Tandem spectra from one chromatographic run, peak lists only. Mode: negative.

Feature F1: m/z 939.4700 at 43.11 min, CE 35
355.319 (69), 504.519 (43), 536.400 (35), 565.212 (116), 679.324 (61), 696.336 (26), 711.627 (66), 764.771 (35), 790.606 (89), 791.898 (32), 808.513 (208), 810.385 (38), 877.533 (124), 904.727 (300), 921.398 (999), 922.625 (511), 930.282 (58)

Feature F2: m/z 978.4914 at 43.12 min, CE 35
339.242 (106), 436.248 (47), 454.314 (90), 505.325 (48), 651.466 (33), 679.482 (37), 697.503 (65), 802.585 (49), 846.405 (69), 863.523 (380), 960.522 (999), 961.544 (223)

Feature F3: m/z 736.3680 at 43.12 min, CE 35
209.228 (148), 217.076 (152), 286.352 (56), 291.189 (81), 347.337 (53), 361.271 (233), 405.234 (623), 428.318 (131), 429.367 (95), 472.365 (183), 511.688 (174), 512.448 (318), 518.284 (90), 527.476 (533), 555.450 (999), 589.431 (59), 692.516 (88), 719.433 (206)

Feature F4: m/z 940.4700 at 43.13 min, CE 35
711.471 (999), 873.725 (593)

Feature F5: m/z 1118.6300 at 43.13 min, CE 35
643.477 (50), 644.448 (117), 645.467 (128), 755.440 (47), 756.389 (47), 771.650 (255), 772.545 (593), 773.489 (999), 774.438 (242), 790.498 (76), 791.545 (123), 871.476 (54), 910.539 (78), 952.598 (78), 1075.631 (92), 1099.584 (185), 1100.549 (375), 1101.598 (89)

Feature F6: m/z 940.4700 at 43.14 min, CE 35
903.737 (362), 921.443 (999), 922.530 (367)

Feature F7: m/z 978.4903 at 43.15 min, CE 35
339.271 (112), 436.299 (46), 454.360 (92), 505.303 (59), 651.550 (35), 679.474 (34), 697.431 (64), 802.507 (42), 846.449 (65), 863.509 (377), 960.509 (999), 961.533 (254)

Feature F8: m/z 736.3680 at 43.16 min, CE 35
209.202 (122), 217.078 (140), 286.267 (45), 291.210 (48), 330.243 (58), 361.270 (183), 405.327 (487), 428.451 (123), 429.472 (62), 472.438 (142), 511.355 (102), 512.440 (324), 518.414 (75), 527.367 (375), 555.375 (999), 589.409 (82), 692.456 (84), 719.504 (185)

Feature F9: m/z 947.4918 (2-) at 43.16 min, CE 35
337.391 (137), 396.558 (344), 471.575 (171), 550.272 (222), 605.345 (158), 720.476 (210), 799.603 (145), 800.464 (233), 857.502 (447), 866.453 (183), 871.328 (215), 903.270 (455), 904.259 (143), 907.553 (187), 912.245 (274), 927.623 (162), 929.556 (999), 930.432 (485)

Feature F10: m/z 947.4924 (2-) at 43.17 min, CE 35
341.373 (92), 785.300 (80), 817.404 (76), 826.203 (134), 857.875 (149), 866.312 (94), 874.543 (163), 898.208 (200), 903.298 (255), 907.284 (86), 908.576 (95), 911.654 (124), 922.973 (156), 923.815 (216), 926.420 (117), 928.604 (999), 929.535 (632), 931.906 (137)

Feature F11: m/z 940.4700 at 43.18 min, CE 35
355.031 (33), 518.300 (34), 565.836 (98), 580.573 (32), 583.444 (44), 696.698 (53), 699.557 (42), 700.503 (46), 711.495 (48), 744.633 (64), 764.631 (33), 791.373 (134), 809.299 (110), 904.110 (56), 905.277 (335), 921.533 (421), 922.416 (999), 923.578 (471)

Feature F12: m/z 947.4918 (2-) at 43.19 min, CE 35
471.437 (99), 500.433 (103), 588.623 (64), 701.414 (122), 785.518 (159), 818.811 (92), 826.575 (107), 867.288 (103), 895.056 (86), 895.731 (110), 902.949 (142), 903.710 (158), 907.513 (157), 913.563 (92), 923.500 (102), 926.714 (72), 929.351 (999), 930.449 (90)

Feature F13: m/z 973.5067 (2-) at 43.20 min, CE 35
635.595 (247), 711.496 (248), 795.237 (303), 795.989 (111), 843.758 (999), 852.729 (168), 899.645 (228), 956.145 (668), 1011.564 (176), 1217.656 (275), 1218.652 (125), 1590.801 (225), 1591.890 (131), 1669.939 (247), 1670.837 (178), 1687.778 (759), 1688.756 (707), 1689.870 (159)

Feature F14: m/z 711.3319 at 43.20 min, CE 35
224.064 (21), 323.215 (67), 337.175 (32), 340.277 (73), 370.194 (38), 451.401 (27), 468.370 (999), 486.413 (74), 566.332 (49), 580.246 (45), 583.344 (39), 693.410 (132), 694.343 (137)

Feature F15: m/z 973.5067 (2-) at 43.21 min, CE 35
635.460 (189), 711.449 (155), 795.310 (425), 815.136 (146), 843.623 (819), 899.471 (176), 914.633 (82), 929.426 (107), 955.918 (358), 956.606 (130), 1011.604 (155), 1217.558 (284), 1218.531 (73), 1590.723 (177), 1669.793 (202), 1670.783 (138), 1687.744 (999), 1688.806 (499)

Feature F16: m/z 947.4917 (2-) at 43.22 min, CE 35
774.324 (106), 785.554 (290), 805.264 (87), 815.200 (158), 826.589 (413), 834.721 (291), 837.613 (145), 852.045 (115), 869.336 (91), 884.243 (111), 891.251 (141), 903.546 (561), 911.452 (99), 913.359 (136), 923.520 (138), 929.461 (999), 930.411 (326), 1572.626 (88)

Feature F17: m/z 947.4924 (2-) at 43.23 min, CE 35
573.380 (127), 631.223 (117), 785.601 (330), 826.352 (257), 857.445 (325), 866.278 (326), 867.493 (192), 898.648 (126), 903.017 (179), 903.665 (189), 907.372 (137), 916.757 (209), 922.961 (276), 925.942 (120), 926.546 (115), 928.532 (793), 929.625 (999), 930.708 (169)

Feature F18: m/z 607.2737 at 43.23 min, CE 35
503.329 (124), 527.317 (808), 545.378 (24), 571.393 (24), 589.263 (999)

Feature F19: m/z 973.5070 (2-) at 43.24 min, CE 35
635.658 (222), 711.377 (161), 795.362 (275), 843.701 (999), 844.597 (138), 899.876 (183), 955.460 (97), 956.313 (515), 1011.599 (114), 1217.607 (174), 1218.537 (109), 1590.962 (94), 1591.816 (99), 1669.781 (174), 1670.749 (131), 1687.775 (672), 1688.786 (580), 1689.907 (180)

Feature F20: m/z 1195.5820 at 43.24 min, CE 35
404.303 (32), 499.389 (48), 566.456 (26), 584.367 (65), 609.303 (47), 610.390 (25), 627.376 (403), 628.421 (27), 695.309 (45), 790.463 (117), 792.499 (32), 809.475 (999), 886.394 (24), 956.524 (129), 1014.597 (219), 1134.607 (23), 1177.651 (37), 1178.620 (91)

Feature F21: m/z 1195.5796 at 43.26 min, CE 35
371.304 (23), 402.319 (29), 404.323 (26), 499.363 (42), 584.402 (44), 609.458 (66), 627.393 (436), 628.301 (33), 695.416 (56), 765.408 (28), 790.469 (109), 809.442 (999), 886.308 (43), 903.530 (28), 956.534 (191), 1014.603 (276), 1177.575 (46), 1178.547 (101)

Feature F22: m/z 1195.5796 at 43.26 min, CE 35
499.379 (69), 584.392 (73), 609.410 (45), 610.494 (43), 627.381 (471), 628.443 (131), 695.435 (50), 790.459 (148), 809.428 (999), 810.535 (356), 886.321 (46), 956.528 (135), 957.476 (50), 1014.501 (236), 1015.557 (104), 1177.587 (43), 1178.609 (87), 1179.624 (66)

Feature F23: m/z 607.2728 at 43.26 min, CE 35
503.444 (125), 527.331 (722), 545.327 (30), 571.433 (23), 589.268 (999)

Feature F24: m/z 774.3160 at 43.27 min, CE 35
468.434 (21), 600.352 (55), 694.429 (245), 756.292 (999)

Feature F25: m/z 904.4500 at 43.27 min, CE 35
771.523 (73), 851.561 (25), 868.518 (105), 869.565 (57), 886.423 (999)

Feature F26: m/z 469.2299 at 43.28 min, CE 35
227.169 (192), 241.137 (273), 338.198 (41), 407.309 (49), 451.235 (999)

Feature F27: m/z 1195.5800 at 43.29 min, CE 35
404.343 (26), 499.305 (34), 584.339 (64), 609.380 (46), 627.344 (426), 628.370 (34), 695.519 (51), 712.521 (28), 765.612 (23), 790.461 (121), 792.542 (23), 809.525 (999), 886.285 (36), 903.630 (25), 956.439 (147), 1014.500 (234), 1177.462 (55), 1178.550 (111)

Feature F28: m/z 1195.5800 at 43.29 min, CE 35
499.290 (74), 584.415 (67), 609.484 (60), 627.405 (470), 628.399 (177), 695.357 (61), 790.364 (143), 791.502 (61), 809.471 (999), 810.441 (364), 904.521 (46), 956.501 (200), 957.605 (58), 1014.442 (263), 1015.578 (145), 1177.538 (37), 1178.527 (108), 1179.606 (46)

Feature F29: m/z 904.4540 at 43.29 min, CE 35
771.513 (79), 851.448 (25), 868.483 (102), 869.519 (72), 885.875 (106), 886.488 (999)

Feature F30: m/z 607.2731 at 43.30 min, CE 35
503.460 (110), 527.349 (813), 571.321 (24), 589.270 (999)

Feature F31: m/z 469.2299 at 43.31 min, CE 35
227.144 (166), 241.210 (232), 338.177 (35), 407.370 (32), 451.381 (999)

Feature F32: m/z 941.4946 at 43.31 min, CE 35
339.225 (21), 454.342 (32), 468.332 (164), 470.328 (20), 582.458 (23), 600.375 (31), 766.551 (22), 810.554 (41), 812.434 (31), 905.681 (38), 906.520 (61), 923.495 (999), 924.543 (103)

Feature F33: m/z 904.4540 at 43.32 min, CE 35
771.549 (68), 851.479 (30), 867.926 (20), 868.527 (80), 869.445 (70), 886.444 (999)

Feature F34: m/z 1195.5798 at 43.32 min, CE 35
404.363 (58), 499.351 (60), 584.345 (60), 609.444 (62), 627.387 (552), 628.391 (148), 695.428 (78), 790.356 (177), 791.374 (55), 809.444 (999), 810.429 (386), 886.488 (42), 956.491 (169), 957.619 (56), 1014.488 (334), 1015.467 (110), 1178.563 (98), 1179.653 (60)

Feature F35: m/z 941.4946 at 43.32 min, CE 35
339.293 (25), 454.287 (37), 468.337 (171), 469.456 (36), 486.359 (26), 582.410 (29), 600.412 (30), 810.508 (30), 812.544 (30), 905.694 (29), 906.469 (58), 907.592 (22), 923.552 (999), 924.504 (490), 925.529 (38)

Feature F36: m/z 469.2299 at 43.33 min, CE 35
227.111 (184), 241.196 (277), 338.227 (40), 407.295 (34), 451.286 (999)

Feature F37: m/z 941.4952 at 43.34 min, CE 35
454.393 (40), 468.311 (169), 486.386 (25), 582.397 (27), 600.409 (29), 810.463 (27), 812.526 (27), 905.428 (21), 906.483 (50), 923.514 (999), 924.466 (85)

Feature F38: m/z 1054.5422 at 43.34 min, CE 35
512.287 (32), 639.419 (31), 651.461 (91), 663.552 (27), 669.398 (405), 707.425 (98), 841.623 (79), 854.451 (28), 861.544 (29), 905.331 (29), 940.566 (43), 992.545 (33), 1006.491 (56), 1018.527 (57), 1019.558 (71), 1024.576 (125), 1036.530 (999), 1037.591 (271)

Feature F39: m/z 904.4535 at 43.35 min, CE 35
771.542 (58), 772.564 (28), 851.487 (22), 868.502 (83), 869.528 (93), 870.602 (32), 886.490 (999), 887.473 (386)

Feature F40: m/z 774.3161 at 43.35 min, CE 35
600.441 (49), 670.301 (28), 694.345 (230), 756.369 (999)

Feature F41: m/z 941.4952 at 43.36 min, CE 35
454.344 (38), 468.405 (153), 486.377 (25), 582.346 (28), 600.370 (24), 766.545 (24), 810.499 (24), 812.511 (26), 905.699 (28), 906.537 (42), 923.523 (999), 924.560 (102)

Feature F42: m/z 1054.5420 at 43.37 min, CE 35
328.295 (27), 512.411 (25), 558.448 (25), 639.409 (29), 651.377 (69), 663.451 (45), 669.414 (431), 707.390 (118), 841.445 (106), 854.480 (33), 940.626 (43), 1006.507 (47), 1018.442 (46), 1019.457 (75), 1020.557 (26), 1024.638 (127), 1036.427 (999), 1037.563 (304)

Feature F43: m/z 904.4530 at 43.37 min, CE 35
771.551 (63), 772.519 (51), 852.608 (21), 868.521 (99), 869.478 (121), 870.576 (55), 886.515 (999), 887.468 (663)

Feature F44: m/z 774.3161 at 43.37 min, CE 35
600.425 (51), 670.314 (24), 694.349 (229), 756.292 (999)

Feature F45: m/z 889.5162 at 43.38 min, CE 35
324.316 (81), 354.349 (63), 437.385 (66), 516.879 (67), 517.511 (168), 534.382 (999), 535.338 (30), 551.417 (312), 661.658 (56), 662.453 (223), 679.419 (435), 776.479 (44), 871.524 (606), 872.635 (161)

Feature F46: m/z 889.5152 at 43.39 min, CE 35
324.220 (85), 354.279 (106), 437.460 (54), 517.348 (212), 534.436 (999), 551.405 (375), 661.382 (32), 662.444 (220), 679.441 (593), 776.540 (48), 871.542 (603), 872.494 (142)

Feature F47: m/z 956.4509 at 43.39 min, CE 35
307.134 (35), 370.312 (79), 388.271 (828), 403.335 (40), 533.357 (66), 540.385 (48), 551.435 (367), 584.332 (202), 647.315 (49), 664.549 (64), 668.463 (37), 694.408 (44), 695.435 (320), 712.497 (318), 775.417 (272), 809.500 (104), 938.472 (999), 939.553 (53)

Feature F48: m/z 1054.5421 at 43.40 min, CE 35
512.391 (32), 558.429 (29), 639.399 (30), 651.401 (70), 663.517 (26), 669.398 (416), 707.426 (96), 841.472 (104), 861.523 (26), 905.538 (27), 940.644 (35), 992.683 (27), 1006.518 (60), 1018.495 (80), 1019.573 (86), 1024.660 (140), 1036.545 (999), 1037.633 (317)

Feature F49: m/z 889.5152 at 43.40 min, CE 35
324.261 (90), 354.343 (104), 437.394 (56), 517.392 (184), 518.396 (49), 534.422 (999), 535.531 (249), 551.439 (378), 552.452 (86), 661.683 (53), 662.466 (185), 663.581 (73), 679.479 (527), 680.482 (143), 776.590 (38), 871.589 (500), 872.554 (344), 873.594 (58)

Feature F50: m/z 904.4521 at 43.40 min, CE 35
771.525 (58), 772.620 (32), 851.489 (22), 868.486 (85), 869.478 (107), 870.489 (34), 886.520 (999), 887.456 (473)

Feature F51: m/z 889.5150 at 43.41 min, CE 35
324.311 (106), 354.328 (79), 437.274 (74), 516.611 (27), 517.374 (190), 534.400 (999), 551.513 (324), 661.612 (63), 662.468 (196), 679.440 (510), 776.532 (43), 871.530 (613), 872.483 (179)

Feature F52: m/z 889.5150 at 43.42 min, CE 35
324.277 (103), 354.301 (116), 437.329 (65), 517.351 (246), 518.402 (44), 534.407 (999), 535.457 (267), 551.444 (381), 552.424 (102), 661.513 (39), 662.462 (244), 663.459 (78), 679.449 (544), 680.592 (159), 776.524 (44), 871.587 (569), 872.551 (347), 873.572 (55)

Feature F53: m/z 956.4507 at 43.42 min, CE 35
307.207 (53), 370.246 (89), 371.254 (51), 388.308 (913), 403.293 (69), 533.248 (70), 551.328 (402), 584.363 (225), 647.346 (51), 664.462 (78), 668.618 (46), 695.464 (349), 712.393 (412), 775.501 (288), 809.481 (127), 937.835 (73), 938.518 (999), 939.542 (62)

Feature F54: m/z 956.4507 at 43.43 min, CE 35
388.282 (999), 389.384 (193), 403.250 (86), 540.360 (57), 551.380 (308), 552.388 (123), 584.380 (211), 585.440 (70), 664.526 (62), 695.369 (316), 696.445 (135), 712.418 (391), 713.453 (139), 775.428 (344), 776.559 (95), 809.408 (109), 938.467 (870), 939.477 (458)

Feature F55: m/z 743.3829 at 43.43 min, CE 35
223.026 (53), 241.061 (112), 310.226 (20), 352.258 (60), 354.218 (258), 370.236 (103), 483.172 (55), 501.366 (44), 596.558 (26), 614.506 (22), 681.511 (28), 707.426 (222), 725.423 (999)

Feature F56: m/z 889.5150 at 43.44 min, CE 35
324.264 (90), 354.275 (116), 437.357 (59), 517.337 (240), 518.489 (55), 534.439 (999), 535.433 (273), 551.428 (353), 552.471 (88), 661.683 (48), 662.443 (235), 663.414 (82), 679.475 (587), 680.560 (159), 776.483 (38), 871.565 (542), 872.584 (400), 873.590 (61)

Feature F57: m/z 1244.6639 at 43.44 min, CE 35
626.363 (22), 643.522 (46), 754.542 (26), 771.506 (392), 789.488 (58), 869.553 (27), 886.517 (24), 1019.575 (27), 1037.608 (75), 1061.536 (41), 1079.569 (133), 1115.717 (23), 1184.522 (43), 1202.635 (63), 1208.603 (40), 1209.649 (121), 1226.669 (999), 1227.582 (144)

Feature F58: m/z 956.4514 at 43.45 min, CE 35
370.302 (52), 371.270 (32), 388.323 (791), 403.268 (59), 421.422 (33), 533.412 (92), 540.354 (52), 551.328 (255), 584.410 (198), 664.438 (76), 668.413 (32), 694.736 (45), 695.397 (250), 712.376 (342), 775.439 (260), 809.496 (93), 912.614 (39), 938.469 (999)

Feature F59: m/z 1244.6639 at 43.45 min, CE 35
643.464 (65), 754.538 (33), 771.524 (420), 772.613 (124), 789.507 (74), 1037.607 (68), 1038.533 (32), 1061.575 (46), 1079.566 (130), 1080.652 (40), 1184.705 (36), 1202.647 (72), 1208.536 (29), 1209.606 (102), 1210.580 (74), 1226.658 (999), 1227.670 (618), 1228.584 (62)

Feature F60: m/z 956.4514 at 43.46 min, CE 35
388.304 (999), 389.342 (153), 403.186 (105), 533.319 (97), 551.351 (426), 552.463 (98), 584.377 (211), 585.431 (72), 664.481 (87), 695.357 (420), 696.340 (134), 712.424 (386), 713.452 (119), 775.439 (361), 776.534 (100), 809.467 (95), 938.453 (950), 939.531 (420)

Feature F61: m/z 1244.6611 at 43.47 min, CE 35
626.518 (29), 643.433 (62), 771.474 (411), 789.518 (68), 869.500 (25), 1019.625 (24), 1037.727 (65), 1061.610 (41), 1079.591 (120), 1115.632 (23), 1184.680 (40), 1202.737 (71), 1208.573 (31), 1209.615 (133), 1226.659 (999), 1227.582 (159)

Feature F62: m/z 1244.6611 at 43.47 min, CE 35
643.389 (45), 754.449 (26), 771.470 (387), 772.597 (109), 789.475 (92), 886.588 (25), 1037.641 (80), 1061.576 (34), 1079.538 (137), 1080.647 (45), 1184.588 (31), 1202.625 (57), 1208.650 (31), 1209.542 (124), 1210.671 (53), 1226.687 (999), 1227.617 (566), 1228.641 (61)

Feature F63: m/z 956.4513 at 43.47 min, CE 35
370.365 (60), 388.247 (999), 389.289 (184), 403.223 (70), 551.356 (315), 552.435 (71), 584.357 (187), 647.362 (59), 664.394 (72), 695.317 (377), 696.384 (115), 712.417 (340), 713.407 (124), 775.416 (273), 776.516 (92), 809.495 (98), 938.459 (810), 939.481 (464)

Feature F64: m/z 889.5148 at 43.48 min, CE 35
324.273 (75), 354.323 (82), 355.351 (88), 517.376 (168), 518.445 (211), 534.413 (625), 535.433 (999), 536.503 (192), 551.503 (251), 552.450 (368), 553.542 (70), 662.548 (165), 663.461 (287), 679.482 (232), 680.489 (600), 681.494 (151), 872.549 (908), 873.546 (471)

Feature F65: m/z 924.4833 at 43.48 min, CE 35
440.368 (23), 456.298 (44), 508.484 (110), 552.239 (79), 599.403 (23), 680.513 (57), 728.418 (80), 795.489 (999), 880.648 (61), 906.411 (205)

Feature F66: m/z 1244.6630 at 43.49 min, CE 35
626.394 (23), 643.531 (57), 754.517 (22), 771.458 (369), 789.500 (73), 869.517 (24), 886.501 (33), 1037.691 (83), 1061.640 (37), 1079.577 (127), 1184.709 (37), 1202.613 (56), 1208.602 (29), 1209.615 (113), 1226.629 (999), 1227.565 (143)

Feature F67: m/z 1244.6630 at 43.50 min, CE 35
643.453 (49), 754.524 (24), 771.503 (367), 772.512 (91), 789.502 (64), 1037.612 (60), 1061.551 (38), 1079.573 (127), 1080.596 (34), 1115.701 (27), 1202.635 (74), 1203.745 (34), 1208.578 (34), 1209.642 (131), 1210.602 (53), 1226.643 (999), 1227.611 (552), 1228.709 (46)

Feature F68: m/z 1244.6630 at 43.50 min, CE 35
771.550 (165), 772.537 (250), 773.501 (49), 789.522 (28), 790.536 (53), 1037.810 (28), 1038.649 (56), 1062.654 (32), 1079.596 (29), 1080.565 (110), 1185.617 (29), 1203.594 (58), 1209.855 (30), 1210.650 (99), 1211.628 (42), 1227.625 (999), 1228.640 (424), 1229.668 (54)

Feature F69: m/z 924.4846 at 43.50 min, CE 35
440.351 (21), 456.382 (36), 508.494 (99), 552.272 (94), 599.406 (27), 680.411 (57), 728.461 (93), 795.481 (999), 862.590 (26), 880.463 (73), 906.482 (187)

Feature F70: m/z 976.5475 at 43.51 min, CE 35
324.334 (57), 411.402 (71), 437.399 (42), 441.213 (59), 517.392 (161), 534.389 (847), 551.453 (272), 662.519 (56), 679.489 (29), 759.672 (21), 776.466 (999), 946.628 (605), 958.489 (321), 959.487 (278)

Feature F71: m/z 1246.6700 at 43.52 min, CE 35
643.482 (23), 644.448 (30), 771.613 (157), 772.542 (222), 773.615 (32), 789.477 (26), 790.501 (43), 1038.586 (66), 1062.656 (27), 1080.641 (97), 1185.711 (32), 1203.668 (63), 1209.595 (24), 1210.630 (115), 1211.724 (30), 1227.616 (999), 1228.652 (373), 1229.646 (40)

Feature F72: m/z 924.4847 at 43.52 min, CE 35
309.251 (23), 440.484 (21), 456.338 (41), 508.392 (84), 552.421 (96), 599.369 (28), 680.440 (54), 728.480 (99), 795.445 (999), 880.447 (52), 906.483 (201)

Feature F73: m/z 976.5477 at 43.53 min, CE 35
324.280 (38), 411.350 (82), 437.414 (24), 441.270 (37), 517.358 (126), 534.449 (800), 551.489 (270), 662.490 (72), 679.534 (42), 758.884 (22), 759.611 (29), 776.476 (999), 929.566 (29), 941.537 (22), 946.576 (545), 958.039 (106), 958.653 (265), 959.532 (209)

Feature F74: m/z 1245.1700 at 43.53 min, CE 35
582.380 (20), 626.463 (23), 643.412 (64), 771.510 (349), 789.511 (57), 869.455 (26), 1019.545 (27), 1037.593 (83), 1061.621 (32), 1079.557 (130), 1115.583 (28), 1184.684 (27), 1202.753 (68), 1208.657 (33), 1209.566 (112), 1226.654 (999), 1227.707 (132)

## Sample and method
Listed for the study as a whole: food metagenome, blank sample
Instrument: LTQ-FT (Thermo Fisher Scientific)
Sample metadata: food: Cheeses (processed); organism: food metagenome
Project: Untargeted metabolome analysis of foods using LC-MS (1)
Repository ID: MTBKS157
